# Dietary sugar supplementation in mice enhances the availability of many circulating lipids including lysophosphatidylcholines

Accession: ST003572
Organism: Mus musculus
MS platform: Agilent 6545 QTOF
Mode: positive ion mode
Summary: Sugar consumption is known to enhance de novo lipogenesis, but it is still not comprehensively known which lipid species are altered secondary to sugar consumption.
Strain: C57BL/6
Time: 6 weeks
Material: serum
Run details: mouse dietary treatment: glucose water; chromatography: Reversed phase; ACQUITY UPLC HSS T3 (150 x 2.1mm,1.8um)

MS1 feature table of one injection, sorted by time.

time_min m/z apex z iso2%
18.35 575.5 4.5e2 - -
18.37 839.7 6.7e2 - -
18.37 785.6 5.6e2 - -
18.37 159.0 3.4e2 - -
18.38 853.7 4.2e2 - -
18.38 484.4 4.2e2 - -
18.39 759.6 7.8e2 1 -
18.39 581.6 5.9e2 - -
18.39 786.7 4.8e2 - -
18.39 864.5 4.6e2 1 -
18.39 781.6 3.7e2 - -
18.39 773.5 3.3e2 - -
18.39 595.6 3.0e2 - -
18.39 798.5 2.9e2 - -
18.39 796.5 1.7e3 - -
18.39 660.5 4.3e2 - -
18.39 840.7 3.7e2 - -
18.40 716.4 4.0e2 - -
18.40 264.9 3.5e2 - -
18.40 565.4 3.1e2 - -
18.41 785.7 7.7e2 - -
18.41 445.4 3.6e2 - -
18.41 881.5 3.2e2 - -
18.42 763.6 1.1e3 - -
18.42 748.5 4.0e2 - -
18.42 807.6 3.3e2 - -
18.43 549.4 3.8e2 - -
18.43 227.0 3.2e2 - -
18.44 722.5 3.0e2 - -
18.48 369.4 6.6e2 - -
18.48 612.5 5.8e2 1 -
18.48 864.7 4.1e2 - -
18.50 547.4 7.0e2 1 -
18.51 542.5 6.6e2 - -
18.52 868.6 6.5e2 - -
18.52 794.6 4.7e2 - -
18.53 936.6 3.7e2 - -
18.54 878.6 1.7e3 1 23
18.54 895.6 1.5e3 1 18
18.54 772.6 1.1e3 1 -
18.54 1008.5 4.0e2 - -
18.54 570.5 3.9e2 - -
18.55 777.6 9.0e2 1 -
18.55 569.5 5.7e2 - -
18.55 761.6 4.7e2 - -
18.55 528.4 4.3e2 - -
18.55 870.6 3.7e2 - -
18.56 529.5 1.4e3 1 -
18.56 826.6 1.1e3 1 -
18.56 1484.9 7.1e2 1 -
18.56 841.7 3.9e2 - -
18.56 773.6 3.3e2 - -
18.57 811.1 7.6e2 - -
18.57 1506.9 6.6e2 1 -
18.57 684.6 4.9e2 1 -
18.58 833.7 1.6e3 1 -
18.58 689.5 8.8e2 1 -
18.58 728.6 8.1e2 - -
18.58 780.6 7.9e2 1 -
18.58 798.5 6.9e2 1 -
18.58 775.9 5.5e2 - -
18.58 869.6 4.7e2 - -
18.59 802.6 4.0e2 - -
18.61 533.4 3.2e2 - -
18.61 816.6 2.8e2 - -
18.62 624.6 9.4e2 - -
18.62 772.6 6.2e2 - -
18.62 946.6 5.1e2 - -
18.62 786.7 3.5e2 - -
18.63 429.4 3.4e2 - -
18.65 283.3 7.8e2 - -
18.65 838.6 3.7e2 - -
18.67 814.6 9.7e2 - -
18.67 761.6 4.8e2 - -
18.68 995.7 3.3e2 - -
18.69 990.7 4.0e2 - -
18.70 264.9 3.7e2 - -
18.70 159.0 3.4e2 - -
18.71 936.6 2.8e2 - -
18.72 704.5 3.9e2 - -
18.72 756.6 3.0e2 - -
18.72 559.5 2.9e2 - -
18.72 908.6 2.8e2 - -
18.73 660.5 4.1e2 - -
18.73 798.6 9.6e2 1 -
18.74 714.5 1.6e3 1 -
18.74 580.4 8.4e2 1 -
18.74 741.5 6.5e2 1 -
18.74 719.5 4.0e2 - -
18.74 813.6 2.6e2 - -
18.75 730.6 1.1e3 1 -
18.75 805.6 5.9e2 - -
18.75 774.5 3.8e2 - -
18.76 697.5 4.6e2 - -
18.78 804.6 1.4e3 1 24
18.79 792.6 8.6e2 - -
18.80 794.6 5.9e2 - -
18.80 1441.1 4.5e2 1 -
18.80 738.6 3.4e2 - -
18.81 782.7 6.2e2 1 -
18.82 944.7 4.2e2 1 -
18.82 520.5 3.7e2 - -
18.82 821.4 3.1e2 - -
18.82 484.4 2.8e2 - -
18.83 792.6 1.6e3 1 -
18.83 815.6 5.7e2 - -
18.83 743.4 5.0e2 - -
18.83 795.6 3.7e2 - -
18.84 607.4 7.1e2 - -
18.84 1325.9 6.1e2 1 -
18.84 284.3 2.7e2 - -
18.85 722.5 1.6e3 1 -
18.85 1363.9 1.5e3 1 -
18.85 703.4 7.2e2 - -
18.87 688.4 7.7e2 - -
18.87 748.5 3.2e2 - -
18.88 770.4 5.0e2 - -
18.89 846.6 7.4e2 1 -
18.90 761.6 2.7e2 - -
18.91 810.6 5.7e2 - -
18.92 908.6 2.9e2 - -
18.93 242.9 5.7e2 - -
18.94 588.5 1.5e3 1 -
18.94 808.7 5.8e2 - -
18.94 653.7 4.7e2 - -
18.94 610.2 3.3e2 - -
18.95 830.7 1.7e3 1 -
18.95 566.6 7.9e2 1 -
18.95 548.5 5.5e2 - -
18.96 369.4 8.2e2 - -
18.97 559.4 1.0e3 1 -
18.97 554.5 5.2e2 - -
18.97 799.7 3.7e2 - -
18.97 788.6 1.4e3 - -
18.97 220.9 5.4e2 - -
18.97 809.7 4.3e2 - -
18.97 787.6 3.2e2 - -
18.98 528.4 3.9e2 - -
18.98 805.6 3.2e2 - -
18.99 741.5 3.4e2 - -
19.00 288.9 3.6e2 - -
19.02 716.4 2.8e2 - -
19.03 615.5 7.8e2 1 -
19.03 792.6 2.9e2 - -
19.05 848.6 5.6e2 - -
19.05 264.9 4.2e2 - -
19.07 866.7 9.2e2 1 -
19.07 844.7 5.4e2 - -
19.07 159.0 4.0e2 - -
19.09 840.7 4.4e2 - -
19.09 284.3 2.7e2 - -
19.10 848.7 9.9e2 1 -
19.11 761.5 2.8e2 - -
19.12 675.6 3.6e2 - -
19.12 916.5 3.4e2 - -
19.12 830.6 1.3e3 - -
19.12 779.8 8.4e2 1 -
19.12 766.6 8.2e2 - -
19.12 657.5 6.3e2 - -
19.12 780.6 3.9e2 - -
19.12 793.8 3.7e2 - -
19.12 575.4 3.2e2 - -
19.13 714.6 1.6e3 - -
19.13 848.6 1.3e3 1 -
19.13 788.6 9.0e2 - -
19.13 636.6 8.0e2 1 -
19.13 852.6 6.9e2 1 -
19.13 891.7 4.5e2 - -
19.13 933.5 3.0e2 - -
19.15 652.6 6.6e2 - -
19.17 638.6 1.6e3 1 16
19.18 573.4 8.1e2 1 -
19.18 177.0 2.8e2 - -
19.19 370.4 2.8e2 - -
19.20 766.6 7.0e2 - -
19.21 264.9 3.1e2 - -
19.26 908.5 3.1e2 - -
19.27 779.8 1.4e3 - -
19.27 674.6 1.3e3 1 -
19.27 788.6 6.1e2 - -
19.27 832.6 5.3e2 1 -
19.27 782.6 4.9e2 - -
19.27 722.5 3.8e2 - -
19.27 748.5 3.0e2 - -
19.28 818.7 9.5e2 - -
19.28 564.4 6.3e2 - -
19.28 672.4 2.7e2 - -
19.29 851.6 7.6e2 - -
19.29 825.6 4.5e2 - -
19.29 796.7 3.9e2 - -
19.29 935.6 3.7e2 - -
19.30 850.6 1.4e3 1 -
19.30 828.7 6.7e2 - -
19.31 793.7 4.6e2 1 -
19.31 918.6 3.4e2 - -
19.31 850.7 1.3e3 1 -
19.31 792.6 9.0e2 1 -
19.31 819.7 5.7e2 - -
19.31 371.3 2.9e2 - -
19.32 824.7 8.3e2 - -
19.33 284.3 3.0e2 - -
19.34 741.6 1.4e3 1 -
19.34 766.6 4.8e2 - -
19.34 770.7 2.7e2 - -
19.35 774.6 4.1e2 - -
19.35 936.6 3.8e2 - -
19.35 744.5 3.1e2 - -
19.36 283.3 8.3e2 - -
19.36 778.6 3.3e2 - -
19.36 264.9 3.6e2 - -
19.38 836.7 1.2e3 - -
19.38 788.6 4.7e2 - -
19.39 748.5 2.9e2 - -
19.40 730.6 4.6e2 - -
19.40 892.5 4.6e2 - -
19.40 766.6 4.3e2 - -
19.41 840.7 4.6e2 - -
19.41 971.6 2.9e2 - -
19.43 920.6 5.4e2 1 -
19.44 788.6 3.8e2 - -
19.45 903.7 7.2e2 1 -
19.45 824.7 7.0e2 1 -
19.45 848.7 6.8e2 1 -
19.46 802.6 1.1e3 1 -
19.46 788.7 7.1e2 - -
19.46 809.7 6.5e2 1 -
19.47 822.6 1.4e3 1 -
19.47 893.6 3.7e2 - -
19.48 787.7 1.6e3 1 -
19.48 548.5 5.9e2 - -
19.48 744.6 5.0e2 - -
19.48 609.6 4.2e2 - -
19.48 800.7 3.3e2 - -
19.50 603.5 3.5e2 - -
19.50 759.5 3.4e2 - -
19.52 667.7 1.3e3 - -
19.52 732.6 8.2e2 - -
19.52 818.7 3.6e2 - -
19.52 177.0 3.5e2 - -
19.53 754.6 4.8e2 - -
19.54 649.5 4.2e2 - -
19.54 512.9 3.4e2 - -
19.55 429.4 1.0e3 - -
19.55 733.6 4.1e2 - -
19.56 805.6 4.8e2 - -
19.56 704.5 4.1e2 - -
19.57 430.4 6.7e2 - -
19.57 664.5 3.2e2 - -
19.58 767.6 3.1e2 - -
19.59 804.6 1.7e3 1 -
19.59 766.6 3.8e2 - -
19.59 830.6 3.0e2 - -
19.60 716.4 4.2e2 - -
19.60 936.6 3.2e2 - -
19.60 288.9 3.2e2 - -
19.60 808.6 5.4e2 - -
19.60 869.7 2.6e2 - -
19.61 826.6 9.3e2 - -
19.61 771.6 3.5e2 - -
19.62 744.6 4.3e2 - -
19.65 827.6 4.8e2 - -
19.66 577.4 3.8e2 - -
19.69 470.4 4.9e2 - -
19.70 849.6 3.9e2 - -
19.71 792.7 6.8e2 - -
19.72 591.5 6.3e2 - -
19.72 653.7 3.0e2 - -
19.72 440.4 2.6e2 - -
19.73 793.7 6.6e2 - -
19.73 917.6 5.0e2 - -
19.73 890.6 3.5e2 - -
19.73 759.6 3.0e2 - -
19.74 664.6 4.8e2 - -
19.75 848.6 1.2e3 1 -
19.75 900.7 6.4e2 1 -
19.75 792.7 1.1e3 - -
19.75 283.3 7.3e2 - -
19.75 758.6 7.3e2 - -
19.75 911.8 5.6e2 - -
19.76 897.8 8.0e2 1 -
19.77 809.7 4.8e2 - -
19.77 780.6 4.3e2 - -
19.78 766.6 6.8e2 1 -
19.78 759.6 4.3e2 - -
19.78 284.3 3.3e2 - -
19.79 822.6 7.4e2 1 -
19.79 871.8 5.5e2 1 -
19.79 874.6 4.3e2 - -
19.79 685.4 3.1e2 - -
19.80 891.6 4.6e2 - -
19.80 430.4 5.2e2 - -
19.80 838.7 3.2e2 - -
19.80 885.8 2.9e2 - -
19.81 429.4 6.8e2 - -
19.82 612.6 5.4e2 - -
19.82 672.4 2.9e2 - -
19.83 617.5 1.4e3 1 -
19.83 633.5 3.5e2 - -
19.85 766.6 3.2e2 - -
19.85 736.6 3.2e2 - -
19.85 744.6 4.6e2 1 -
19.85 936.6 3.3e2 - -
19.87 529.5 4.1e2 - -
19.87 596.5 3.5e2 - -
19.88 667.5 4.1e2 - -
19.89 685.2 5.8e2 - -
19.89 686.2 4.6e2 - -
19.89 743.6 1.0e3 - -
19.90 684.2 8.2e2 - -
19.90 760.6 3.3e2 - -
19.90 217.0 3.1e2 - -
19.90 634.5 3.1e2 - -
19.91 659.5 7.3e2 - -
19.91 620.6 6.2e2 1 -
19.91 660.5 6.1e2 - -
19.91 533.5 4.3e2 - -
19.93 339.3 4.9e2 - -
19.96 616.6 5.4e2 - -
19.96 264.9 3.7e2 - -
19.97 741.5 1.4e3 1 -
19.97 765.6 1.0e3 - -
19.97 664.6 8.2e2 1 -
19.97 594.6 6.2e2 - -
19.97 440.4 3.4e2 - -
19.98 369.4 1.7e3 1 -
19.98 599.4 1.2e3 1 -
19.98 823.7 4.0e2 - -
19.98 678.6 3.1e2 - -
19.99 575.5 1.4e3 1 -
19.99 801.7 7.7e2 1 -
19.99 402.4 5.1e2 - -
19.99 632.6 4.0e2 - -
19.99 664.5 3.5e2 - -
19.99 205.1 1.5e3 - -
19.99 604.6 5.1e2 - -
19.99 288.9 4.6e2 - -
19.99 766.5 3.7e2 - -
20.00 150.1 6.7e2 - -
20.00 589.5 3.4e2 - -
20.00 736.6 2.9e2 - -
20.01 618.6 9.1e2 1 -
20.01 590.5 4.3e2 - -
20.02 572.4 7.2e2 - -
20.03 864.5 2.7e2 - -
20.04 736.6 6.1e2 - -
20.05 716.4 4.3e2 - -
20.06 678.6 9.9e2 - -
20.06 529.5 3.2e2 - -
20.06 880.6 2.7e2 - -
20.09 216.9 3.7e2 - -
20.09 834.7 3.0e2 - -
20.09 692.6 7.0e2 - -
20.09 563.4 5.7e2 - -
20.10 678.6 1.3e3 1 -
20.10 646.6 3.3e2 - -
20.11 668.6 8.9e2 1 -
20.11 808.7 4.2e2 - -
20.12 613.5 1.0e3 1 -
20.12 820.6 4.4e2 - -
20.13 807.7 3.4e2 - -
20.13 748.5 3.0e2 - -
20.14 693.6 4.1e2 - -
20.14 288.9 3.8e2 - -
20.14 642.6 3.1e2 - -
20.15 704.5 4.3e2 - -
20.16 806.7 5.6e2 - -
20.17 687.5 7.8e2 1 -
20.18 283.3 7.9e2 - -
20.20 227.0 6.3e2 - -
20.21 936.6 3.1e2 - -
20.22 288.9 3.4e2 - -
20.22 766.5 2.8e2 - -
20.24 528.4 5.7e2 - -
20.24 892.5 3.8e2 - -
20.24 852.7 3.0e2 - -
20.25 836.6 4.1e2 - -
20.25 749.5 2.9e2 - -
20.28 748.5 3.1e2 - -
20.29 725.5 5.6e2 - -
20.30 806.7 3.8e2 - -
20.33 625.5 5.8e2 - -
20.35 242.9 4.4e2 - -
20.37 551.4 3.0e2 - -
20.38 1079.9 9.7e2 1 -
20.38 688.6 6.8e2 - -
20.38 259.2 3.2e2 - -
20.38 221.1 3.1e2 - -
20.40 769.6 5.6e2 1 -
20.40 782.6 4.4e2 - -
20.40 662.6 3.9e2 - -
20.40 771.6 2.9e2 - -
20.41 761.6 3.5e2 - -
20.41 850.7 3.3e2 - -
20.44 615.6 9.6e2 - -
20.44 815.7 8.7e2 1 -
20.44 837.7 4.3e2 - -
20.44 656.6 4.0e2 - -
20.46 680.7 1.2e3 1 -
20.47 694.7 6.7e2 1 -
20.47 617.5 4.1e2 - -
